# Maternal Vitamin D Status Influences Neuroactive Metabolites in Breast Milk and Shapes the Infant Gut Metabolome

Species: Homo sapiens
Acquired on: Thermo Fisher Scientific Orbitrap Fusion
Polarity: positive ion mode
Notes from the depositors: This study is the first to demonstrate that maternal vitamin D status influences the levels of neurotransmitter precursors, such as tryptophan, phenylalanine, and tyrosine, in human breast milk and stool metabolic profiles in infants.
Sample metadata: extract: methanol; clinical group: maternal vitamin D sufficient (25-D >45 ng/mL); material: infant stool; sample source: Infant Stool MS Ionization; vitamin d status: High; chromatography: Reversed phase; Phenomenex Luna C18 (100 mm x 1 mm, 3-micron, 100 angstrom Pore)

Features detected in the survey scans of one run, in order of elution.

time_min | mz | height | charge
1.47 | 334.911 | 3.6e4 | -
1.47 | 350.885 | 3.2e4 | -
1.47 | 266.924 | 2.5e4 | -
1.47 | 253.043 | 2.0e4 | -
1.47 | 284.934 | 2.0e4 | -
1.47 | 352.883 | 1.5e4 | -
1.47 | 518.808 | 1.5e4 | -
1.48 | 236.905 | 1.1e5 | -
1.48 | 215.088 | 4.5e4 | -
1.48 | 224.052 | 3.2e4 | -
1.48 | 189.160 | 3.1e4 | -
1.48 | 540.802 | 2.1e4 | -
1.48 | 502.834 | 1.6e4 | -
1.48 | 217.107 | 1.5e4 | -
1.49 | 248.061 | 2.7e4 | -
1.50 | 202.069 | 6.3e4 | -
1.50 | 388.853 | 5.2e4 | 1
1.50 | 322.864 | 4.5e4 | -
1.50 | 472.815 | 3.6e4 | -
1.50 | 238.903 | 3.1e4 | -
1.50 | 233.079 | 2.6e4 | -
1.50 | 474.812 | 1.8e4 | -
1.50 | 262.007 | 1.7e4 | -
1.50 | 110.071 | 9.7e4 | -
1.50 | 309.165 | 7.0e4 | -
1.50 | 358.835 | 4.8e4 | -
1.50 | 292.845 | 4.7e4 | -
1.50 | 429.240 | 3.2e4 | 1
1.50 | 170.092 | 2.8e4 | -
1.50 | 178.059 | 2.7e4 | -
1.50 | 404.828 | 2.6e4 | -
1.50 | 204.870 | 2.5e4 | -
1.50 | 169.095 | 2.2e4 | -
1.50 | 556.776 | 2.0e4 | -
1.50 | 410.848 | 1.9e4 | -
1.50 | 488.789 | 1.9e4 | -
1.50 | 465.333 | 1.8e4 | -
1.50 | 243.094 | 1.8e4 | -
1.50 | 321.867 | 1.7e4 | -
1.50 | 528.755 | 1.6e4 | -
1.50 | 220.931 | 1.5e4 | -
1.51 | 304.892 | 8.9e4 | 1
1.51 | 411.269 | 8.7e4 | 1
1.51 | 190.912 | 7.6e4 | -
1.51 | 218.043 | 6.4e4 | -
1.51 | 213.075 | 5.8e4 | -
1.51 | 223.025 | 4.6e4 | -
1.51 | 276.871 | 4.2e4 | -
1.51 | 426.822 | 4.1e4 | -
1.51 | 442.796 | 4.0e4 | -
1.51 | 231.988 | 3.7e4 | -
1.51 | 288.918 | 3.6e4 | -
1.51 | 216.015 | 3.5e4 | -
1.51 | 526.757 | 3.4e4 | -
1.51 | 342.861 | 3.2e4 | -
1.51 | 372.879 | 3.1e4 | -
1.51 | 456.841 | 3.1e4 | -
1.51 | 124.923 | 2.9e4 | -
1.51 | 494.809 | 2.3e4 | -
1.51 | 208.884 | 2.2e4 | -
1.51 | 458.769 | 2.1e4 | -
1.51 | 176.116 | 2.0e4 | -
1.51 | 594.744 | 1.9e4 | -
1.51 | 266.160 | 1.7e4 | -
1.51 | 512.781 | 1.5e4 | -
1.52 | 206.886 | 9.9e4 | -
1.52 | 258.899 | 6.8e4 | -
1.52 | 207.051 | 3.5e4 | -
1.52 | 194.033 | 3.3e4 | -
1.52 | 242.925 | 2.2e4 | -
1.52 | 336.843 | 2.2e4 | -
1.52 | 188.896 | 2.2e4 | -
1.52 | 185.069 | 1.8e4 | -
1.53 | 251.031 | 3.1e4 | -
1.53 | 201.089 | 1.8e4 | -
1.54 | 371.329 | 4.7e4 | -
1.54 | 510.783 | 4.1e4 | -
1.54 | 235.057 | 2.6e4 | -
1.54 | 244.166 | 1.9e4 | -
1.55 | 245.053 | 2.4e4 | -
1.56 | 175.071 | 6.0e4 | -
1.56 | 164.128 | 2.0e4 | -
1.56 | 297.146 | 1.6e4 | -
1.57 | 342.139 | 1.9e4 | -
1.58 | 326.144 | 2.2e4 | -
1.59 | 152.022 | 1.6e4 | -
1.60 | 200.068 | 3.2e4 | -
1.61 | 371.301 | 5.8e4 | -
1.61 | 207.098 | 2.9e4 | -
1.61 | 146.118 | 2.0e4 | -
1.62 | 167.092 | 2.7e4 | -
1.64 | 128.046 | 2.2e4 | -
1.65 | 203.150 | 1.1e5 | 1
1.65 | 184.108 | 2.0e4 | -
1.65 | 150.006 | 3.8e4 | -
1.66 | 177.087 | 2.9e4 | -
1.66 | 199.048 | 1.5e4 | -
1.67 | 626.250 | 2.3e4 | -
1.67 | 174.100 | 2.0e4 | -
1.68 | 297.999 | 8.9e4 | -
1.68 | 539.219 | 2.2e4 | -
1.68 | 569.229 | 1.9e4 | -
1.68 | 265.023 | 1.8e4 | -
1.68 | 371.341 | 1.7e4 | -
1.68 | 185.032 | 1.5e4 | -
1.69 | 118.061 | 4.4e4 | -
1.69 | 131.542 | 3.9e4 | -
1.69 | 197.103 | 2.8e4 | -
1.69 | 282.025 | 2.7e4 | -
1.69 | 131.118 | 1.9e4 | -
1.69 | 494.209 | 1.7e4 | -
1.70 | 279.988 | 7.1e4 | -
1.70 | 157.061 | 3.2e4 | -
1.70 | 143.050 | 3.1e4 | -
1.70 | 200.032 | 2.4e4 | -
1.70 | 446.347 | 2.2e4 | -
1.70 | 148.080 | 2.0e4 | -
1.70 | 231.542 | 1.7e4 | -
1.70 | 148.055 | 1.6e4 | -
1.70 | 152.057 | 1.5e4 | -
1.71 | 420.128 | 1.6e4 | -
1.72 | 255.047 | 6.0e4 | -
1.72 | 122.537 | 3.6e4 | -
1.72 | 221.025 | 3.2e4 | -
1.72 | 223.094 | 1.9e4 | -
1.72 | 429.108 | 1.7e4 | -
1.73 | 150.077 | 6.2e4 | -
1.73 | 365.086 | 4.6e4 | -
1.73 | 183.050 | 4.4e4 | -
1.73 | 193.054 | 2.6e4 | -
1.73 | 263.061 | 1.7e4 | -
1.73 | 159.025 | 1.6e4 | -
1.74 | 241.031 | 1.2e5 | -
1.74 | 291.130 | 7.6e4 | -
1.74 | 379.101 | 5.4e4 | -
1.74 | 383.103 | 4.3e4 | -
1.74 | 349.091 | 4.0e4 | -
1.74 | 261.047 | 3.6e4 | -
1.74 | 490.373 | 3.2e4 | -
1.74 | 262.039 | 2.7e4 | -
1.74 | 247.112 | 2.5e4 | -
1.74 | 243.036 | 2.3e4 | -
1.74 | 516.140 | 1.5e4 | -
1.75 | 321.573 | 3.1e4 | 2
1.75 | 337.548 | 2.7e4 | -
1.75 | 476.358 | 1.8e4 | -
1.75 | 276.155 | 1.8e4 | -
1.76 | 220.030 | 2.7e4 | -
1.76 | 160.133 | 2.5e4 | -
1.76 | 276.016 | 2.5e4 | -
1.76 | 192.557 | 2.0e4 | -
1.76 | 131.034 | 1.9e4 | -
1.76 | 233.982 | 1.6e4 | -
1.76 | 185.117 | 1.5e4 | -
1.77 | 286.113 | 1.0e5 | 1
1.77 | 407.096 | 9.6e4 | -
1.77 | 200.044 | 7.8e4 | -
1.77 | 209.030 | 4.4e4 | -
1.77 | 148.057 | 4.3e4 | -
1.77 | 244.029 | 1.6e4 | -
1.78 | 133.080 | 8.0e4 | -
1.78 | 129.066 | 6.4e4 | -
1.79 | 256.103 | 1.2e5 | 1
1.79 | 159.076 | 9.9e4 | -
1.79 | 393.081 | 5.5e4 | -
1.79 | 518.368 | 5.2e4 | -
1.79 | 199.025 | 4.5e4 | -
1.79 | 587.159 | 1.9e4 | -
1.79 | 520.678 | 1.6e4 | 2
1.79 | 130.526 | 1.5e4 | -
1.80 | 300.129 | 1.1e5 | -
1.80 | 290.076 | 8.8e4 | 2
1.80 | 294.003 | 7.7e4 | -
1.80 | 198.087 | 6.4e4 | -
1.80 | 383.116 | 5.7e4 | -
1.80 | 372.620 | 4.7e4 | 2
1.80 | 484.203 | 3.2e4 | -
1.80 | 646.751 | 2.8e4 | -
1.80 | 504.352 | 2.6e4 | -
1.80 | 573.143 | 2.1e4 | -
1.80 | 271.122 | 1.8e4 | -
1.80 | 389.595 | 1.7e4 | -
1.80 | 265.116 | 1.7e4 | -
1.80 | 390.091 | 1.7e4 | -
1.80 | 328.124 | 9.2e4 | -
1.80 | 104.071 | 7.3e4 | -
1.80 | 135.048 | 5.7e4 | -
1.80 | 640.266 | 4.8e4 | 1
1.80 | 283.086 | 4.3e4 | -
1.80 | 315.111 | 3.1e4 | -
1.80 | 249.156 | 2.6e4 | -
1.80 | 168.049 | 1.8e4 | -
1.80 | 244.093 | 1.8e4 | -
1.80 | 262.103 | 1.6e4 | -
1.81 | 208.030 | 9.5e4 | -
1.81 | 417.053 | 2.1e4 | -
1.81 | 130.053 | 2.1e4 | -
1.81 | 210.028 | 1.9e4 | -
1.81 | 427.579 | 1.7e4 | -
1.82 | 415.053 | 1.1e5 | -
